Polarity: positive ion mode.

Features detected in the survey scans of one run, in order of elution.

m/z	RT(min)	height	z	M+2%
659.083	3.87	2.1e1	-	-
1168.238	3.87	1.3e1	-	-
1182.224	3.88	6.4e1	-	-
592.107	3.88	5.0e1	-	-
445.098	3.88	2.3e1	-	-
594.152	3.89	1.0e1	-	-
112.968	3.89	7.4e0	-	-
169.978	3.91	1.1e1	-	-
1274.218	3.92	9.5e1	-	-
450.102	3.92	5.9e1	-	-
617.046	3.93	1.1e1	-	-
447.086	3.94	3.1e1	-	-
117.940	3.94	8.6e0	-	-
111.018	3.95	4.1e1	-	-
158.002	3.95	5.1e0	-	-
112.960	3.97	1.0e1	-	-
115.964	3.97	1.4e1	-	-
175.146	3.98	2.3e1	-	-
112.013	3.98	1.9e1	-	-
113.965	3.99	6.8e1	-	-
139.994	4.00	8.1e0	-	-
171.163	4.01	4.1e0	-	-
111.977	4.02	1.7e1	-	-
128.954	4.02	5.1e1	-	-
338.065	4.02	3.5e1	-	-
169.975	4.04	1.4e1	-	-
143.960	4.04	9.9e0	-	-
110.015	4.06	1.1e1	-	-
112.014	4.07	1.4e1	-	-
436.006	4.08	5.8e1	-	-
293.064	4.09	6.2e1	-	-
610.257	4.10	1.8e1	-	-
156.982	4.12	1.0e1	-	-
957.146	4.15	2.4e1	-	-
619.070	4.16	8.7e1	-	-
592.110	4.16	6.7e1	-	-
664.071	4.16	5.7e1	-	-
100.504	4.16	8.1e0	-	-
330.553	4.17	4.1e1	-	-
659.084	4.17	2.4e1	-	-
